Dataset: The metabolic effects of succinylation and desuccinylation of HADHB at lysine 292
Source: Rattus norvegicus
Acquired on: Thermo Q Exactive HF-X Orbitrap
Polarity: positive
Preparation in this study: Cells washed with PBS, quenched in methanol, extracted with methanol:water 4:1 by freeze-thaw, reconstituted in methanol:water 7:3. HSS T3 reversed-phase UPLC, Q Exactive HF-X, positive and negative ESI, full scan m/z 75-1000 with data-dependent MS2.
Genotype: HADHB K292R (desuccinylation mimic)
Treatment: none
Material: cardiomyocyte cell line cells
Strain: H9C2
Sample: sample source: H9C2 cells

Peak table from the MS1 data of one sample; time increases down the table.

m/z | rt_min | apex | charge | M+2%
133.0328 | 4.36 | 6.3e5 | - | -
836.0443 | 4.37 | 1.2e6 | - | -
127.0756 | 4.37 | 1.1e6 | - | -
267.1203 | 4.37 | 7.3e5 | - | -
216.1598 | 4.38 | 2.3e6 | - | -
198.1488 | 4.40 | 2.0e6 | - | -
477.2643 | 4.40 | 1.3e6 | - | -
448.2111 | 4.40 | 1.1e6 | - | -
83.0659 | 4.40 | 9.4e5 | - | -
152.9948 | 4.40 | 7.8e5 | - | -
243.1570 | 4.40 | 7.3e5 | - | -
218.1209 | 4.41 | 1.5e6 | - | -
262.1649 | 4.41 | 7.2e5 | - | -
138.0550 | 4.41 | 6.3e5 | - | -
177.1270 | 4.42 | 2.5e6 | - | -
340.1583 | 4.42 | 1.3e6 | - | -
933.2698 | 4.42 | 1.1e6 | - | -
229.1434 | 4.42 | 8.7e5 | - | -
209.1533 | 4.42 | 6.3e5 | - | -
881.8303 | 4.43 | 2.6e6 | - | -
358.1425 | 4.43 | 1.8e6 | - | -
589.2990 | 4.43 | 1.6e6 | - | -
149.0962 | 4.43 | 7.9e5 | - | -
419.3159 | 4.43 | 6.9e5 | - | -
199.0949 | 4.43 | 5.9e5 | - | -
260.1642 | 4.45 | 2.8e6 | - | -
188.1280 | 4.45 | 1.0e6 | - | -
126.0219 | 4.45 | 7.6e5 | - | -
198.0047 | 4.46 | 5.5e6 | - | -
834.3602 | 4.46 | 1.6e6 | - | -
103.0589 | 4.46 | 7.3e5 | - | -
183.0785 | 4.47 | 4.9e6 | - | -
309.2274 | 4.48 | 1.6e6 | - | -
521.2917 | 4.48 | 1.2e6 | - | -
301.1615 | 4.48 | 8.3e5 | - | -
881.7168 | 4.50 | 4.0e6 | - | -
620.9327 | 4.50 | 8.8e5 | - | -
106.0502 | 4.50 | 6.0e5 | - | -
163.0751 | 4.51 | 1.4e6 | - | -
210.0216 | 4.51 | 1.2e6 | - | -
